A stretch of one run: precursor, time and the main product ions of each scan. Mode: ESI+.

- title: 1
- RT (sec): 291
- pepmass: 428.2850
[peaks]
> 94.077,51
> 97.072,50
> 103.054,47
> 113.119,45
> 114.091,1000
> 116.113,35
> 127.060,46
> 130.053,52
> 144.050,43
> 156.082,40
> 166.123,41
> 178.055,34
> 184.133,59
> 192.071,36
> 193.051,38
> 207.145,37
> 213.126,34
> 223.067,34
> 223.111,48
> 227.173,46
> 228.154,147
> 228.162,337
> 245.185,109
> 246.194,40
> 247.826,48
> 248.065,35
> 268.174,43
> 275.066,40
> 277.124,34
> 297.226,63
> 337.174,41
> 340.090,36
> 355.126,39
> 368.093,53
> 380.237,37
> 411.106,139
$$$$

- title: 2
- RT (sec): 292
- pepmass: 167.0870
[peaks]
> 65.041,150
> 67.057,72
> 68.052,125
> 70.036,105
> 77.040,321
> 79.056,249
> 80.049,656
> 81.069,116
> 82.046,87
> 82.052,487
> 82.059,361
> 82.066,417
> 83.062,307
> 84.962,1000
> 91.048,119
> 91.055,283
> 91.060,246
> 93.054,72
> 94.063,171
> 94.070,357
> 94.075,130
> 95.062,409
> 95.075,95
> 96.073,244
> 96.086,136
> 105.071,227
> 106.069,136
> 108.077,111
> 109.078,89
> 111.097,69
> 127.054,121
> 139.050,140
> 139.057,281
> 140.059,127
> 140.067,94
> 142.066,69
$$$$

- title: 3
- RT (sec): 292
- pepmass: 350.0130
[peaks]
> 95.086,42
> 100.082,66
> 114.091,99
> 115.062,52
> 115.102,38
> 117.064,230
> 119.086,37
> 119.095,55
> 123.081,46
> 128.044,53
> 128.051,86
> 129.105,43
> 135.085,94
> 145.051,306
> 148.123,42
> 160.077,1000
> 161.085,121
> 163.109,35
> 175.039,43
> 181.046,36
> 184.071,46
> 201.035,40
> 207.059,37
> 221.977,79
> 232.094,36
> 233.127,56
> 258.120,53
> 263.070,40
> 291.159,53
> 293.144,115
> 305.072,36
> 309.167,39
> 317.111,55
> 332.230,77
> 332.875,36
> 333.176,70
$$$$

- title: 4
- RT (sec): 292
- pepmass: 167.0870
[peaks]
> 53.040,151
> 65.040,413
> 66.039,95
> 67.041,191
> 70.030,87
> 77.041,126
> 78.044,212
> 79.056,285
> 80.051,1000
> 82.053,292
> 82.064,704
> 82.070,257
> 84.961,490
> 84.967,192
> 91.056,341
> 92.060,209
> 93.066,109
> 94.065,388
> 95.062,299
> 96.076,207
> 97.071,131
> 105.071,218
> 105.078,164
> 108.074,109
> 114.051,101
> 123.046,92
> 124.111,129
> 126.046,186
> 126.052,81
> 127.046,124
> 127.054,556
> 139.055,193
> 139.121,118
> 140.046,103
> 141.054,103
> 152.052,89
$$$$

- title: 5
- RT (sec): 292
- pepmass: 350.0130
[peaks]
> 109.104,97
> 114.093,256
> 117.059,360
> 128.067,99
> 135.128,129
> 144.091,94
> 145.053,176
> 145.060,226
> 148.118,172
> 157.109,158
> 158.096,90
> 159.072,99
> 160.077,1000
> 161.086,154
> 181.051,107
> 182.174,88
> 204.136,121
> 206.077,92
> 211.134,114
> 223.998,97
> 251.083,151
> 276.734,103
> 277.146,230
> 279.196,99
> 286.049,88
> 290.072,219
> 293.137,250
> 305.239,90
> 309.182,90
> 322.256,149
> 326.283,125
> 326.306,213
> 332.229,565
> 333.170,125
> 333.241,260
> 334.142,169
$$$$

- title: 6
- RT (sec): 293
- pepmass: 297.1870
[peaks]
> 70.027,41
> 81.070,27
> 83.085,92
> 88.039,265
> 88.047,78
> 91.054,30
> 98.024,620
> 100.109,60
> 100.113,189
> 115.058,41
> 126.130,49
> 133.060,65
> 133.099,36
> 142.121,64
> 147.013,58
> 148.013,77
> 155.118,206
> 156.103,83
> 163.051,35
> 169.134,218
> 169.145,79
> 170.119,1000
> 171.121,101
> 180.099,364
> 180.107,286
> 180.140,244
> 181.108,72
> 197.129,138
> 198.118,30
> 198.148,132
> 198.161,53
> 215.122,29
> 215.141,168
> 216.150,46
> 237.198,293
> 251.213,115
$$$$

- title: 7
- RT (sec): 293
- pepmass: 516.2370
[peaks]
> 84.081,397
> 84.089,80
> 97.029,42
> 126.098,126
> 127.042,55
> 137.062,38
> 142.084,70
> 142.093,39
> 144.101,573
> 145.105,56
> 169.048,37
> 175.120,40
> 187.057,43
> 187.070,61
> 223.128,54
> 229.098,41
> 247.141,52
> 252.128,185
> 256.218,61
> 258.158,42
> 261.093,52
> 270.130,116
> 270.139,334
> 277.105,38
> 288.146,1000
> 289.149,112
> 303.102,36
> 319.099,37
> 319.118,44
> 320.115,54
> 329.128,56
> 387.125,93
> 457.269,83
> 469.140,57
> 480.291,69
> 485.177,36
$$$$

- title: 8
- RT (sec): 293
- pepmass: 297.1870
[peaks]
> 55.056,66
> 74.026,163
> 83.087,234
> 87.062,46
> 88.040,308
> 98.023,374
> 100.111,289
> 108.089,61
> 115.050,179
> 116.037,113
> 126.129,303
> 126.134,102
> 133.059,51
> 142.124,124
> 145.105,71
> 148.013,80
> 154.077,82
> 155.123,256
> 156.103,424
> 162.131,45
> 169.135,913
> 170.118,1000
> 171.124,61
> 180.097,178
> 180.106,492
> 180.135,204
> 193.098,46
> 197.125,43
> 198.122,59
> 198.145,56
> 198.158,125
> 203.115,45
> 215.140,565
> 237.203,150
> 238.202,82
> 251.215,277
$$$$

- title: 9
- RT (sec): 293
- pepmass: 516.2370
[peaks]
> 69.042,49
> 70.070,59
> 84.075,158
> 84.082,551
> 84.089,100
> 85.090,107
> 86.097,52
> 99.046,47
> 100.083,46
> 114.094,104
> 124.077,108
> 142.085,98
> 144.099,298
> 144.105,579
> 209.114,53
> 265.096,74
> 268.217,52
> 270.134,452
> 271.142,66
> 288.146,1000
> 289.152,64
> 292.093,45
> 295.139,47
> 336.204,58
> 340.261,117
> 340.665,50
> 358.980,67
> 385.097,49
> 385.130,74
> 397.240,45
> 413.110,79
> 426.720,62
> 450.192,55
> 495.352,182
> 498.257,49
> 499.248,90
$$$$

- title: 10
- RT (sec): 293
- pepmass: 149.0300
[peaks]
> 77.039,1000
> 78.043,66
> 91.055,30
> 105.033,671
> 105.041,208
> 106.038,31
$$$$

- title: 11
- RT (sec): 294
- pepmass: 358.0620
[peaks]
> 94.069,40
> 123.011,41
> 123.016,54
> 141.016,33
> 141.068,34
> 149.024,373
> 160.038,283
> 171.001,115
> 171.011,147
> 172.008,54
> 175.084,39
> 186.055,35
> 188.146,32
> 194.083,40
> 207.060,123
> 207.071,129
> 223.087,37
> 225.087,61
> 229.049,287
> 229.131,46
> 230.054,83
> 233.170,35
> 240.079,138
> 240.087,408
> 242.047,70
> 258.054,107
> 260.054,1000
> 276.097,33
> 277.151,51
> 282.162,44
> 287.186,45
> 300.114,51
> 311.147,41
> 315.147,34
> 341.173,40
> 342.132,33
$$$$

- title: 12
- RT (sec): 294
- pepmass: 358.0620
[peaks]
> 55.060,57
> 95.086,56
> 97.048,63
> 102.058,53
> 106.042,63
> 112.114,52
> 127.016,70
> 141.016,123
> 141.122,51
> 145.068,59
> 149.024,525
> 149.031,172
> 152.118,50
> 160.039,343
> 161.097,71
> 171.002,136
> 171.013,180
> 179.052,51
> 186.056,66
> 193.146,61
> 196.085,101
> 207.068,214
> 222.080,50
> 229.050,242
> 230.051,54
> 236.077,65
> 240.085,581
> 242.044,155
> 260.055,1000
> 260.066,254
> 260.137,53
> 276.143,77
> 277.159,118
> 284.125,53
> 299.132,52
> 349.230,73
$$$$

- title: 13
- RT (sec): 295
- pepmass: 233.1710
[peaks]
> 69.045,735
> 83.087,27
> 151.124,1000
> 152.126,75
$$$$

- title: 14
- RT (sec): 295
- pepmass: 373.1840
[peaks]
> 86.093,197
> 88.085,165
> 89.057,308
> 89.065,1000
> 93.070,154
> 97.062,337
> 123.079,165
> 128.057,154
> 133.088,240
> 143.079,151
> 144.066,219
> 148.011,161
> 149.031,168
> 149.103,151
> 161.095,190
> 171.077,226
> 175.092,262
> 182.078,168
> 183.151,215
> 225.064,254
> 229.137,998
> 231.132,262
> 235.091,186
> 245.115,179
> 261.097,226
> 265.062,151
> 270.096,176
> 274.128,190
> 275.119,265
> 275.149,161
> 278.161,254
> 279.024,272
> 311.979,165
> 316.142,161
> 328.199,240
> 373.183,324
$$$$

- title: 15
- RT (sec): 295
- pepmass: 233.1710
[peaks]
> 69.045,790
> 83.087,22
> 151.123,1000
> 152.126,62
$$$$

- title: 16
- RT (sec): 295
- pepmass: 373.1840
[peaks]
> 69.070,166
> 86.102,144
> 89.063,510
> 92.063,174
> 93.073,248
> 97.068,436
> 106.079,177
> 107.094,163
> 117.062,204
> 118.092,151
> 121.099,177
> 122.060,191
> 125.107,120
> 131.086,169
> 133.087,464
> 135.085,131
> 143.118,158
> 144.073,128
> 145.099,169
> 148.072,160
> 156.078,185
> 177.128,117
> 186.115,123
> 187.094,120
> 211.073,134
> 215.072,120
> 229.131,1000
> 257.118,125
> 274.127,120
> 274.150,161
> 275.132,161
> 313.092,114
> 314.068,169
> 328.206,349
> 344.169,114
> 373.185,428
$$$$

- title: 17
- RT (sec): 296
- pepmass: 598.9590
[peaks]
> 114.099,365
> 134.032,394
> 145.070,308
> 149.062,317
> 156.111,692
> 157.098,356
> 184.069,462
> 202.137,517
> 203.065,481
> 224.137,423
> 228.166,1000
> 233.051,317
> 254.218,394
> 275.209,327
> 302.180,317
> 339.283,385
> 341.185,586
> 356.121,385
> 368.199,346
> 397.326,356
> 401.165,394
> 421.200,336
> 429.058,375
> 438.264,375
> 444.121,356
> 473.347,375
> 520.253,346
> 539.245,481
> 539.678,356
> 555.248,548
> 555.435,654
> 556.315,567
> 582.295,856
> 588.226,500
> 592.315,317
$$$$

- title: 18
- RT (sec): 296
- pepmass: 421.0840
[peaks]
> 116.091,25
> 140.073,27
> 149.022,336
> 149.031,123
> 150.030,45
> 159.006,25
> 171.008,142
> 177.132,26
> 196.066,32
> 196.080,23
> 197.046,37
> 207.065,716
> 208.065,25
> 215.051,32
> 229.048,1000
> 230.053,90
> 249.078,31
> 305.099,34
> 317.067,71
> 363.054,28
> 363.071,38
$$$$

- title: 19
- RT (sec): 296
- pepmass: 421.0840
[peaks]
> 114.098,22
> 121.030,34
> 127.019,22
> 133.048,21
> 149.024,584
> 150.028,49
> 171.005,237
> 171.015,95
> 179.032,22
> 179.046,22
> 196.078,30
> 202.101,23
> 207.066,786
> 208.070,52
> 215.053,32
> 221.073,36
> 221.086,72
> 229.047,1000
> 230.050,122
> 249.072,58
> 259.086,24
> 265.108,20
> 275.225,31
> 317.073,72
> 321.115,21
> 363.070,93
> 381.138,23
> 404.210,22
$$$$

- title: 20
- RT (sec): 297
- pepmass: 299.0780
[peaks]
> 83.085,97
> 92.058,133
> 100.082,100
> 103.053,253
> 107.056,78
> 115.106,209
> 119.063,112
> 128.058,110
> 137.067,128
> 144.083,146
> 147.117,100
> 160.115,105
> 169.076,100
> 180.111,238
> 185.076,112
> 193.056,110
> 197.078,77
> 200.087,107
> 201.101,123
> 213.134,115
> 217.040,279
> 217.097,1000
> 218.095,79
> 218.115,272
> 218.132,105
> 219.156,92
> 222.115,84
> 223.130,250
> 225.163,82
> 226.182,153
> 230.157,100
> 239.186,158
> 257.103,92
> 270.108,112
> 272.094,174
> 285.089,110
$$$$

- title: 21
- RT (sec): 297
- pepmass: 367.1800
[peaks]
> 91.058,347
> 112.114,363
> 123.081,241
> 135.085,161
> 145.053,154
> 153.059,166
> 155.054,237
> 158.064,166
> 174.062,201
> 174.079,201
> 175.038,307
> 175.047,272
> 181.050,1000
> 182.055,237
> 190.110,347
> 194.085,193
> 195.104,320
> 199.210,178
> 207.071,256
> 222.127,178
> 233.156,158
> 240.155,174
> 251.108,170
> 258.236,178
> 268.138,162
> 281.128,181
> 282.143,237
> 287.138,438
> 292.240,162
> 294.108,193
> 309.167,229
> 309.189,213
> 349.193,244
> 349.205,237
> 350.155,213
> 367.183,514
$$$$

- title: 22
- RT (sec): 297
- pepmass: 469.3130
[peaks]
> 70.067,93
> 111.050,85
> 114.092,1000
> 131.121,139
> 155.127,85
> 196.165,88
> 209.162,96
> 210.147,167
> 210.162,118
> 211.159,97
> 212.179,98
> 213.196,137
> 219.166,82
> 220.188,86
> 227.174,105
> 228.159,340
> 245.195,66
> 268.209,168
> 268.225,246
> 268.713,161
> 269.217,99
> 276.724,170
> 322.254,149
> 324.751,240
> 325.255,214
> 325.756,84
> 326.270,119
> 326.294,94
> 331.758,107
> 333.268,88
> 340.264,119
> 342.249,80
> 396.813,70
> 436.325,103
> 440.368,66
> 451.258,65
$$$$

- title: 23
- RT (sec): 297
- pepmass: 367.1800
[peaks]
> 93.082,381
> 95.088,356
> 112.113,576
> 117.057,474
> 130.046,322
> 142.063,373
> 154.982,373
> 158.061,373
> 160.075,356
> 168.030,322
> 173.099,322
> 175.038,373
> 181.057,322
> 193.092,364
> 197.131,398
> 212.196,1000
> 218.994,347
> 221.126,678
> 223.109,339
> 227.195,441
> 248.131,390
> 251.113,458
> 259.119,356
> 268.136,960
> 268.145,429
> 275.121,339
> 276.118,339
> 285.102,386
> 285.184,356
> 286.113,551
> 286.136,458
> 286.145,357
> 291.128,509
> 310.207,356
> 327.153,373
> 349.211,585
$$$$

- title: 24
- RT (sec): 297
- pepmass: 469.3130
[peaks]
> 114.092,1000
> 175.124,72
> 206.122,92
> 210.144,260
> 210.161,89
> 211.147,105
> 212.179,139
> 220.183,199
> 224.134,81
> 227.171,101
> 227.182,159
> 228.158,164
> 228.169,178
> 244.208,94
> 268.214,413
> 268.718,176
> 271.203,75
> 275.201,109
> 277.241,70
> 321.146,74
> 322.251,79
> 322.261,236
> 323.227,92
> 323.245,175
> 324.753,528
> 325.258,178
> 325.271,123
> 325.757,70
> 326.288,88
> 341.240,76
> 342.251,92
> 405.682,88
> 436.316,205
> 439.379,130
> 454.344,113
> 469.310,134
$$$$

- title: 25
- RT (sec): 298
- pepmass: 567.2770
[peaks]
> 104.106,558
> 184.074,1000
> 340.234,214
> 436.125,310
> 437.296,297
> 487.132,188
> 523.364,195
> 532.317,211
> 550.289,195
$$$$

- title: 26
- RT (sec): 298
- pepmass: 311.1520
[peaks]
> 94.070,254
> 110.019,361
> 112.113,449
> 114.051,344
> 123.089,298
> 135.123,161
> 139.049,161
> 141.050,293
> 148.088,274
> 154.124,181
> 180.103,161
> 181.048,181
> 181.104,151
> 182.086,200
> 189.159,181
> 193.136,493
> 195.109,249
> 207.086,166
> 210.088,220
> 211.126,156
> 212.072,197
> 213.204,195
> 215.038,186
> 218.137,161
> 222.073,244
> 224.177,171
> 228.092,215
> 232.094,293
> 263.128,215
> 265.178,523
> 275.213,342
> 293.162,565
> 293.174,1000
> 294.176,366
> 295.183,259
> 295.246,298
$$$$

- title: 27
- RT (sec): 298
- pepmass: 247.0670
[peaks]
> 91.054,135
> 107.046,67
> 107.057,98
> 115.057,84
> 116.060,110
> 121.029,304
> 125.060,74
> 127.056,190
> 129.068,79
> 130.096,75
> 131.054,57
> 131.083,355
> 135.079,245
> 135.093,121
> 141.073,346
> 144.054,237
> 144.064,92
> 145.064,443
> 147.084,97
> 159.082,760
> 160.089,69
> 169.062,102
> 172.093,63
> 173.056,104
> 173.063,212
> 174.071,151
> 187.074,654
> 187.081,209
> 188.085,1000
> 189.057,142
> 189.066,68
> 189.087,193
> 191.108,62
> 215.072,183
> 231.075,120
> 232.079,59
$$$$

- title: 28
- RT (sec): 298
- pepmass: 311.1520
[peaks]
> 83.092,228
> 91.058,169
> 95.090,199
> 101.021,269
> 113.026,210
> 114.061,222
> 119.081,348
> 121.024,164
> 122.104,269
> 123.080,286
> 134.096,193
> 137.063,169
> 141.067,198
> 144.939,164
> 153.104,228
> 159.120,362
> 163.114,228
> 184.090,286
> 187.092,275
> 193.998,175
> 195.106,193
> 196.098,181
> 196.130,275
> 197.072,345
> 211.098,222
> 222.188,263
> 223.171,169
> 229.102,497
> 230.115,222
> 237.110,210
> 238.140,171
> 240.085,199
> 268.208,193
> 279.103,175
> 293.160,625
> 293.174,1000
$$$$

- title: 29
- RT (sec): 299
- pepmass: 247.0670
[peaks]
> 91.057,69
> 93.035,78
> 107.049,59
> 115.052,86
> 115.060,73
> 116.060,61
> 121.027,216
> 121.035,120
> 124.089,88
> 127.055,61
> 131.086,215
> 131.094,195
> 135.086,124
> 137.068,65
> 141.070,354
> 141.079,117
> 144.057,487
> 145.064,325
> 146.065,82
> 147.079,96
> 159.080,848
> 160.080,61
> 160.088,78
> 170.065,75
> 173.057,238
> 173.067,83
> 187.075,632
> 188.082,1000
> 189.052,143
> 189.082,84
> 189.094,85
> 197.058,59
> 204.154,67
> 215.071,116
> 216.080,119
> 231.078,129
$$$$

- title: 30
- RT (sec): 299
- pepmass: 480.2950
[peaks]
> 110.042,136
> 114.088,298
> 160.081,474
> 169.077,121
> 196.146,130
> 207.062,168
> 207.107,149
> 210.145,158
> 252.163,140
> 265.107,158
> 271.051,166
> 279.213,267
> 301.115,123
> 311.129,132
> 316.119,125
> 335.751,151
> 336.242,179
> 342.243,162
> 342.750,209
> 346.134,119
> 351.246,185
> 351.256,123
> 351.746,521
> 360.246,127
> 395.205,486
> 407.297,143
> 408.285,241
> 408.310,255
> 408.780,349
> 408.797,171
> 416.804,168
> 437.217,1000
> 438.241,121
> 458.457,138
> 462.258,160
> 463.274,123
$$$$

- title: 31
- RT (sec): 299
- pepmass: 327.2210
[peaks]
> 93.070,117
> 100.114,348
> 106.045,79
> 107.056,65
> 107.097,67
> 111.042,134
> 114.091,1000
> 114.102,158
> 115.084,165
> 115.094,65
> 126.093,84
> 138.128,107
> 140.080,67
> 148.130,543
> 155.134,176
> 160.084,95
> 163.109,86
> 188.083,100
> 194.052,83
> 196.171,169
> 197.177,81
> 197.190,84
> 209.160,102
> 210.156,251
> 213.190,165
> 224.133,89
> 225.087,81
> 227.179,117
> 243.168,148
> 250.223,65
> 266.223,72
> 280.092,81
> 282.110,88
> 282.244,69
> 322.236,86
> 327.223,69
$$$$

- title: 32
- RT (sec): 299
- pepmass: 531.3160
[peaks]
> 70.066,76
> 89.053,101
> 89.061,289
> 89.068,309
> 99.084,171
> 114.089,78
> 129.095,107
> 130.125,111
> 133.084,454
> 133.090,1000
> 135.085,186
> 144.098,80
> 151.096,114
> 161.080,127
> 177.124,157
> 181.048,81
> 181.055,76
> 184.072,101
> 193.046,74
> 195.121,99
> 206.112,85
> 211.152,107
> 218.159,147
> 226.096,91
> 228.096,78
> 231.163,101
> 258.032,83
> 287.051,77
> 294.155,85
> 337.123,76
> 339.116,80
> 375.128,76
> 400.165,76
> 412.238,111
> 486.693,136
> 495.221,85
$$$$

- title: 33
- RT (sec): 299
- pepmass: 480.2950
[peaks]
> 80.060,82
> 100.112,70
> 114.091,169
> 140.152,125
> 160.074,77
> 160.083,89
> 211.143,151
> 227.056,83
> 271.051,149
> 279.204,241
> 279.214,91
> 294.706,73
> 297.222,75
> 333.247,73
> 336.722,75
> 351.259,121
> 352.245,114
> 360.766,87
> 364.194,93
> 385.302,69
> 395.208,201
> 396.886,139
> 407.785,120
> 408.285,279
> 408.787,131
> 416.788,77
> 419.197,98
> 419.221,82
> 421.213,75
> 437.214,1000
> 438.220,103
> 459.336,101
> 462.290,94
> 463.206,83
> 463.269,199
> 475.332,69
$$$$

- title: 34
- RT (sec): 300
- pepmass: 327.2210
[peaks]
> 91.060,66
> 93.069,75
> 97.102,81
> 100.111,193
> 100.118,83
> 112.124,83
> 114.093,1000
> 115.091,131
> 115.102,118
> 117.145,76
> 118.085,80
> 131.089,88
> 138.135,66
> 142.123,126
> 142.131,118
> 148.125,273
> 149.099,84
> 155.130,126
> 155.141,69
> 157.141,123
> 159.120,65
> 160.079,80
> 166.138,68
> 168.137,127
> 175.111,84
> 196.169,84
> 209.176,123
> 210.147,111
> 213.202,65
> 216.017,112
> 221.106,74
> 227.132,103
> 246.153,91
> 265.229,83
> 272.238,69
> 282.246,78
$$$$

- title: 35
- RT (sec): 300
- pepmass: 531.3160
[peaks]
> 70.068,191
> 87.048,123
> 89.058,1000
> 89.066,407
> 90.068,160
> 99.081,197
> 99.089,243
> 125.102,271
> 131.068,120
> 133.083,600
> 133.090,782
> 151.095,153
> 163.094,154
> 165.089,145
> 177.110,265
> 184.080,194
> 195.128,126
> 207.060,141
> 207.071,371
> 251.140,139
> 256.206,135
> 283.174,250
> 296.149,139
> 302.117,151
> 311.175,123
> 335.685,154
> 371.204,132
> 383.194,129
> 387.188,135
> 411.194,151
> 422.189,166
> 432.208,151
> 479.308,191
> 492.066,176
> 503.160,296
> 513.211,160
$$$$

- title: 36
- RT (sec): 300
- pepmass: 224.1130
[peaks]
> 208.112,628
> 209.120,1000
> 210.124,84
$$$$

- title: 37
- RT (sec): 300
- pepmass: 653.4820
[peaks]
> 114.087,71
> 114.095,169
> 160.076,72
> 184.073,79
> 198.130,173
> 227.183,221
> 275.175,72
> 300.267,179
> 340.274,70
> 341.246,182
> 354.232,100
> 396.321,104
> 396.344,85
> 410.292,84
> 413.353,214
> 422.168,110
> 436.332,243
> 453.359,188
> 453.374,76
> 454.350,77
> 455.355,89
> 509.405,164
> 523.394,327
> 524.389,156
> 527.434,79
> 527.448,71
> 558.163,125
> 564.281,87
> 618.461,120
> 635.490,362
> 636.471,1000
> 637.457,219
> 637.482,340
> 638.432,87
$$$$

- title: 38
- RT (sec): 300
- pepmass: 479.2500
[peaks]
> 151.049,198
> 152.027,47
> 152.035,126
> 169.060,335
> 296.208,43
> 314.210,111
> 314.225,46
> 315.189,47
> 332.220,591
> 333.207,379
> 346.168,47
> 351.217,223
> 352.221,48
> 363.191,536
> 364.190,58
> 408.283,65
> 409.196,69
> 418.257,51
> 434.255,165
> 435.258,58
> 443.251,108
> 444.227,48
> 444.245,102
> 461.263,728
> 462.249,1000
> 463.253,155
$$$$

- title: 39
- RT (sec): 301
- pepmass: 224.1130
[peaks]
> 208.112,597
> 209.120,1000
> 210.122,104
$$$$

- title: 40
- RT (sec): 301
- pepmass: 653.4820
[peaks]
> 97.067,49
> 114.092,67
> 115.094,52
> 160.074,60
> 207.061,82
> 223.142,44
> 227.176,125
> 241.154,54
> 340.269,158
> 396.315,71
> 396.331,147
> 398.293,107
> 410.307,113
> 413.214,52
> 413.366,93
> 454.326,75
> 469.331,84
> 474.501,45
> 482.225,50
> 491.389,45
> 492.279,88
> 509.406,103
> 509.421,49
> 512.399,46
> 522.405,45
> 523.389,132
> 524.269,65
> 524.396,100
> 526.426,62
> 596.262,49
> 597.598,63
> 610.185,49
> 618.458,63
> 635.492,83
> 636.475,1000
> 637.469,295
$$$$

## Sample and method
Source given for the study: cover crops
Preparation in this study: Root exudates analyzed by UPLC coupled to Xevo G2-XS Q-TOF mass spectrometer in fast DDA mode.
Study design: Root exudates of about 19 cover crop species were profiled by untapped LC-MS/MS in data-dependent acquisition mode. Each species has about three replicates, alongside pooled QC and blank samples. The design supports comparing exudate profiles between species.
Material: root exudate
Dataset: CoverCrop RootExudates LCMS/MS DDA
MassIVE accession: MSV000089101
